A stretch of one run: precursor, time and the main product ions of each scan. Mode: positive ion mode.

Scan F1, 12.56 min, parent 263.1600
233.253[1000]
132.144[275]
179.230[228]
205.251[202]
177.193[151]
135.071[149]
227.285[143]
151.190[120]
219.261[105]
161.205[66]

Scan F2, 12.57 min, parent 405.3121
170.223[1000]
387.452[730]
332.367[412]
219.218[226]
237.254[161]
349.287[146]
220.209[128]
347.386[119]
369.446[86]
388.413[65]

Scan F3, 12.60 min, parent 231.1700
231.174[1000]
175.112[142]
135.080[95]
189.127[66]
109.101[61]
161.096[58]
149.096[40]
147.080[34]
203.143[34]
175.148[31]

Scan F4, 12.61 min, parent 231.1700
174.947[1000]
135.130[196]
149.132[112]
189.172[90]
213.217[61]
203.198[56]
147.162[39]

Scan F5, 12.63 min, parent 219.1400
201.209[1000]
149.165[700]
177.211[533]
163.155[498]
135.129[450]
191.193[330]
121.155[164]
159.004[114]
202.236[96]
136.181[49]

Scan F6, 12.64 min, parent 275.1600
257.286[1000]
219.199[403]
149.102[216]
247.275[167]
229.252[162]
205.168[145]
233.239[133]
191.203[130]
217.235[121]
258.209[105]

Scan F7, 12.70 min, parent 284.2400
186.200[1000]
252.317[383]
257.145[322]
198.183[200]
172.117[180]
137.116[166]
221.240[150]
269.296[140]
97.112[126]
156.197[117]

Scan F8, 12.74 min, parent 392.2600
308.197[1000]
307.184[628]
374.243[568]
306.181[184]
290.181[107]
289.179[45]
309.172[31]

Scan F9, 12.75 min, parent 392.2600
374.368[1000]
308.285[260]
307.305[236]
289.253[77]
306.285[73]
290.263[70]

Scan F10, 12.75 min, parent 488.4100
488.405[1000]
140.143[179]
376.276[67]
300.278[57]
460.412[26]
334.272[22]
300.779[22]
348.289[14]
141.147[13]
222.146[12]

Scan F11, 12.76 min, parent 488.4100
376.412[1000]
375.441[256]
140.155[120]
348.416[94]
374.431[88]
470.492[84]
334.414[71]
377.394[67]
471.503[46]
425.271[44]

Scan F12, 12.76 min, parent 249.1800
135.080[1000]
175.112[726]
151.075[542]
193.122[534]
231.175[473]
179.107[448]
149.096[388]
178.094[325]
109.101[321]
163.112[189]

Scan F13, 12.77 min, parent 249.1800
231.262[1000]
175.171[207]
179.195[205]
193.180[202]
135.138[181]
178.196[120]
149.183[114]
177.220[95]
232.040[61]
207.226[57]

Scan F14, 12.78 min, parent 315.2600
278.983[1000]
138.162[978]
270.723[446]
251.141[398]
298.303[397]
287.246[393]
149.195[306]
139.050[201]
193.188[172]
299.043[172]

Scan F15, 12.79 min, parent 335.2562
317.369[1000]
265.331[511]
119.101[118]
299.344[87]
233.289[75]
223.271[52]
219.215[50]
275.314[40]

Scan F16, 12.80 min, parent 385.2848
296.356[1000]
325.381[975]
340.423[938]
329.321[844]
149.176[383]
140.101[373]
265.292[361]
259.194[294]
199.196[288]
227.278[264]

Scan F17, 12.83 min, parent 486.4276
469.445[1000]
430.878[790]
375.395[662]
441.473[617]
423.478[577]
140.142[563]
468.502[499]
405.444[253]
300.689[192]
454.412[142]

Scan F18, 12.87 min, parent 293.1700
109.150[1000]
275.302[987]
127.032[618]
149.082[534]
237.284[290]
265.283[125]
247.253[116]
209.258[115]
167.078[99]
123.147[89]

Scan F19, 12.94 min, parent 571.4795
459.515[1000]
432.523[342]
553.577[79]
460.481[55]
320.351[53]
458.555[45]
554.503[38]
511.581[32]
513.543[32]

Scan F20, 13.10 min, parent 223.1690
153.184[1000]
147.148[573]
149.173[548]
181.209[418]
140.073[202]
206.158[160]
71.102[101]
152.142[92]
178.188[84]
164.199[72]

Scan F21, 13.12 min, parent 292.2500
170.194[1000]
131.127[823]
247.309[655]
264.014[579]
113.114[322]
236.251[216]
275.259[174]
233.196[156]
234.295[151]
232.280[134]

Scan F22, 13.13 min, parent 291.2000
169.134[1000]
273.324[830]
235.285[117]
109.106[101]
245.216[92]
163.186[90]
149.175[88]
177.216[72]
233.261[68]
193.222[55]

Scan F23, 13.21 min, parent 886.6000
133.086[1000]
233.189[686]
234.193[478]
277.216[424]
121.065[383]
147.080[330]
278.219[274]
134.089[203]
90.063[199]
165.091[198]

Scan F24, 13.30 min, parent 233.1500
135.103[1000]
215.220[495]
149.160[377]
163.174[274]
107.138[260]
177.227[257]
205.257[166]
89.095[63]
121.130[38]

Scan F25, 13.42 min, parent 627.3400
515.586[1000]
609.634[535]
472.655[473]
487.533[467]
488.551[465]
474.658[276]
553.726[204]
618.864[189]
567.575[158]
526.785[155]

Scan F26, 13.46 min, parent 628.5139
517.553[1000]
516.577[505]
490.557[352]
489.549[83]
474.530[56]
569.476[40]
140.150[33]

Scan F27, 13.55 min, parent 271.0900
253.263[1000]
225.198[446]
252.315[397]
215.202[367]
254.225[312]
229.207[265]
243.271[165]
211.169[143]
123.038[143]
226.203[101]

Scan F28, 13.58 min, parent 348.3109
303.331[1000]
330.339[243]
247.237[92]
331.391[71]
292.360[61]
140.173[52]
316.365[47]

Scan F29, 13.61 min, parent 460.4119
348.383[1000]
404.342[407]
403.348[104]
397.381[52]
415.369[46]
349.222[46]

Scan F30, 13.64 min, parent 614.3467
501.365[1000]
140.143[990]
502.368[412]
595.475[167]
329.112[149]
483.354[126]
273.086[108]
474.350[108]
599.472[100]
141.147[96]

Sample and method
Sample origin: Homo sapiens
Acquired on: LTQ Orbitrap Velos
Time: 12 h
Method: lipidomics LC-MS/MS positive mode, HSS T3 column, LTQ Orbitrap Velos
Material: primary human airway epithelial cells
Treatment: mock infection
Dataset: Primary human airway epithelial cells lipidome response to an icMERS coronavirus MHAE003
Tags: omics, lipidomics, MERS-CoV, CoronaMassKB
